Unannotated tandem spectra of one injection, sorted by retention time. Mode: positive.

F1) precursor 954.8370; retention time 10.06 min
102.128 | 14; 291.233 | 1; 573.491 | 2; 577.515 | 1; 597.481 | 1; 599.501 | 1; 601.523 | 1; 603.534 | 11; 615.504 | 1; 623.505 | 1; 629.513 | 1; 649.623 | 1; 655.498 | 1; 865.561 | 1; 894.765 | 2; 897.749 | 2; 914.807 | 33; 915.679 | 1; 919.799 | 1; 937.748 | 15; 954.839 | 100

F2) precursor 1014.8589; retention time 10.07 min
88.112 | 3; 647.504 | 12; 649.520 | 9; 673.521 | 13; 977.757 | 5; 994.786 | 100

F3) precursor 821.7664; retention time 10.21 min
263.236 | 2; 521.456 | 10; 522.460 | 21; 523.472 | 33; 524.476 | 62; 547.473 | 47; 548.477 | 100; 549.487 | 29; 550.491 | 60; 552.507 | 3; 575.504 | 30; 576.507 | 84; 577.518 | 4; 578.524 | 11; 604.537 | 5; 804.716 | 4; 819.118 | 3

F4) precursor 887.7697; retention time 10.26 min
239.237 | 2; 263.237 | 5; 313.273 | 2; 337.271 | 2; 573.486 | 25; 575.502 | 100; 577.515 | 4; 582.840 | 3; 599.502 | 64; 601.516 | 28; 837.732 | 2; 855.743 | 10; 887.778 | 30

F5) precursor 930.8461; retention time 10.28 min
88.112 | 3; 102.128 | 6; 264.268 | 5; 599.506 | 7; 601.519 | 14; 612.604 | 7; 912.868 | 4; 916.837 | 100; 930.839 | 66

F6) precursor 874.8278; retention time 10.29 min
263.237 | 3; 264.241 | 2; 573.488 | 3; 574.492 | 12; 575.502 | 45; 576.508 | 93; 577.511 | 100; 578.521 | 7; 579.525 | 7; 599.504 | 13; 600.508 | 54; 601.512 | 69; 602.523 | 10; 603.526 | 12; 834.753 | 4; 839.741 | 5; 857.752 | 58; 871.970 | 4

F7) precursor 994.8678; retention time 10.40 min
88.113 | 20; 603.536 | 2; 910.795 | 1; 939.813 | 31; 994.882 | 100

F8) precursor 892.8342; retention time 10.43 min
88.113 | 10; 264.268 | 3; 563.500 | 3; 575.505 | 4; 576.506 | 2; 577.518 | 5; 587.501 | 19; 589.520 | 51; 591.546 | 3; 599.503 | 23; 601.518 | 14; 603.534 | 3; 612.604 | 6; 613.517 | 4; 627.536 | 3; 845.673 | 6; 857.702 | 6; 868.847 | 21; 869.759 | 15; 875.718 | 4; 886.787 | 100; 892.825 | 81

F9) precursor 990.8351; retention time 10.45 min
88.113 | 3; 339.290 | 3; 625.515 | 3; 627.534 | 27; 629.552 | 4; 649.521 | 3; 651.535 | 13; 653.553 | 9; 675.539 | 5; 701.559 | 2; 905.758 | 2; 930.721 | 3; 957.791 | 9; 974.818 | 100; 990.841 | 12

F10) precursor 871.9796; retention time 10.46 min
125.000 | 13; 430.368 | 33; 551.498 | 37; 551.520 | 37; 575.502 | 56; 577.508 | 10; 599.494 | 58; 784.603 | 100; 854.838 | 46

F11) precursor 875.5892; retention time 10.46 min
263.237 | 6; 264.240 | 2; 265.253 | 4; 313.274 | 3; 339.289 | 3; 575.501 | 100; 576.505 | 96; 577.516 | 79; 578.520 | 70; 601.517 | 92; 602.521 | 92; 603.535 | 20; 604.537 | 31; 840.752 | 5; 857.753 | 2; 858.762 | 35; 872.983 | 7

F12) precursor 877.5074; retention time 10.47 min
263.236 | 2; 265.251 | 3; 575.502 | 30; 576.506 | 78; 577.512 | 92; 578.518 | 100; 579.525 | 47; 580.528 | 27; 601.518 | 25; 602.522 | 68; 603.527 | 61; 604.531 | 49; 605.540 | 9; 606.542 | 6; 858.762 | 3; 859.765 | 3; 860.769 | 13; 875.787 | 2

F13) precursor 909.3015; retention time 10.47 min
575.500 | 9; 576.505 | 44; 577.508 | 76; 578.515 | 86; 579.526 | 61; 580.524 | 44; 601.519 | 7; 602.520 | 30; 603.524 | 67; 604.528 | 49; 604.833 | 7; 605.538 | 9; 605.843 | 9; 606.546 | 9; 606.848 | 8; 607.853 | 5; 608.862 | 5; 609.869 | 5; 860.774 | 11; 876.791 | 12; 877.793 | 100; 909.295 | 56

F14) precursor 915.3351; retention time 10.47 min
608.857 | 2; 609.867 | 6; 610.873 | 49; 611.880 | 50; 612.886 | 31; 613.891 | 12; 614.896 | 1; 912.795 | 2; 913.318 | 3; 915.332 | 100

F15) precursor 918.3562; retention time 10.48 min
610.873 | 4; 611.882 | 8; 612.886 | 33; 613.891 | 100; 614.899 | 31; 615.513 | 5; 615.896 | 5; 915.403 | 3; 918.350 | 85

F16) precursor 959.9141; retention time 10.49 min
59.063 | 3; 102.128 | 78; 103.131 | 10; 265.252 | 3; 313.264 | 6; 337.275 | 3; 339.289 | 8; 575.502 | 34; 577.519 | 10; 601.516 | 10; 603.533 | 74; 623.502 | 8; 625.515 | 12; 627.530 | 14; 629.550 | 62; 651.531 | 57; 653.549 | 27; 677.550 | 23; 679.565 | 5; 915.781 | 5; 933.787 | 28; 950.813 | 100

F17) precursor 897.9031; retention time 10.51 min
203.179 | 3; 243.212 | 4; 255.210 | 4; 257.227 | 3; 313.270 | 3; 367.336 | 35; 368.171 | 3; 369.352 | 100; 551.506 | 11; 575.513 | 3; 576.507 | 3; 577.520 | 12; 599.508 | 4; 600.509 | 6; 601.522 | 4; 625.517 | 12; 671.587 | 3; 688.527 | 4; 688.600 | 24; 810.603 | 4; 880.747 | 3; 881.752 | 5

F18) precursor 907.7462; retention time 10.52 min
265.253 | 4; 561.525 | 4; 562.525 | 6; 575.503 | 5; 577.518 | 12; 599.502 | 16; 601.517 | 100; 603.533 | 78; 627.529 | 16; 883.774 | 8

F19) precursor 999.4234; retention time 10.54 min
88.112 | 3; 102.128 | 5; 958.788 | 8; 958.860 | 3; 958.910 | 3; 984.802 | 26; 984.894 | 100; 985.415 | 13; 999.428 | 24

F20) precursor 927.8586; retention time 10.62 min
289.252 | 6; 315.268 | 6; 339.289 | 13; 340.292 | 6; 577.519 | 39; 578.523 | 51; 602.522 | 6; 603.535 | 63; 604.539 | 100; 605.550 | 13; 606.553 | 21; 626.522 | 8; 627.534 | 53; 628.539 | 90; 629.549 | 7; 630.553 | 9; 653.550 | 26; 654.554 | 51; 892.783 | 9; 909.791 | 6; 910.795 | 83; 924.841 | 5

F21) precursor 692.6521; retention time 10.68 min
147.116 | 2; 161.132 | 2; 369.352 | 47; 370.355 | 100; 371.359 | 67; 673.590 | 4; 675.599 | 2

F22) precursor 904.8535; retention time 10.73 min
575.502 | 5; 576.507 | 5; 577.514 | 9; 578.523 | 7; 579.527 | 7; 601.519 | 11; 602.524 | 19; 603.532 | 60; 604.539 | 79; 605.544 | 100; 606.555 | 20; 607.558 | 22; 629.549 | 5; 630.555 | 8; 631.560 | 13; 887.797 | 12; 901.926 | 3

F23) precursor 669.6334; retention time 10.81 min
147.117 | 2; 161.132 | 3; 162.136 | 2; 244.213 | 2; 361.311 | 3; 369.351 | 27; 370.355 | 81; 371.358 | 100; 372.362 | 41; 649.591 | 18; 669.628 | 57

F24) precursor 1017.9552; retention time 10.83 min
161.132 | 3; 369.351 | 100; 575.506 | 9; 577.515 | 7; 589.518 | 4; 591.533 | 19; 593.550 | 12; 603.534 | 9; 617.549 | 15; 647.580 | 3; 649.592 | 4; 729.660 | 2; 737.692 | 4; 890.816 | 62

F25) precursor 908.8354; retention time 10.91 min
577.507 | 2; 578.516 | 3; 579.524 | 4; 580.529 | 2; 605.541 | 5; 606.549 | 8; 607.553 | 9; 608.560 | 11; 609.567 | 7; 633.572 | 3; 634.575 | 4; 635.581 | 3; 883.772 | 96; 908.847 | 100

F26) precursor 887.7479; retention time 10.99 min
565.556 | 6; 566.559 | 12; 579.533 | 2; 601.516 | 5; 614.558 | 4; 870.798 | 4; 871.773 | 100; 887.746 | 20

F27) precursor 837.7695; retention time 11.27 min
184.073 | 1; 397.381 | 1; 533.530 | 1; 535.545 | 13; 559.544 | 12; 561.559 | 1; 565.561 | 1; 773.505 | 1; 832.586 | 4; 832.813 | 18; 833.579 | 1; 837.769 | 100

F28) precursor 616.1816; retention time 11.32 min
147.115 | 2; 161.130 | 3; 175.149 | 2; 215.182 | 2; 217.195 | 1; 243.214 | 2; 261.260 | 1; 341.316 | 2; 397.305 | 2; 397.384 | 71; 498.145 | 2; 557.165 | 14; 616.176 | 100

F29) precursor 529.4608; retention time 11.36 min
57.072 | 7; 88.110 | 3; 147.042 | 6; 149.024 | 3; 167.071 | 4; 219.048 | 4; 219.173 | 28; 233.189 | 5; 235.168 | 24; 277.178 | 1; 279.101 | 16; 279.158 | 1; 391.282 | 7; 418.134 | 5; 419.307 | 2; 436.327 | 4; 436.342 | 10; 436.368 | 7; 464.361 | 16; 487.452 | 31; 527.757 | 8; 529.465 | 100

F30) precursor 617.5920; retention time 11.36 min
102.129 | 5; 165.054 | 2; 203.108 | 2; 219.173 | 15; 233.185 | 2; 235.168 | 18; 391.288 | 6; 406.256 | 2; 417.332 | 7; 464.367 | 9; 487.454 | 13; 529.373 | 6; 529.392 | 2; 529.464 | 42; 558.169 | 5; 617.592 | 100

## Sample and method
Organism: Mus musculus
Treatment: maternal Mediterranean diet plus BPA
Time: 10 months
Material: plasma
Study: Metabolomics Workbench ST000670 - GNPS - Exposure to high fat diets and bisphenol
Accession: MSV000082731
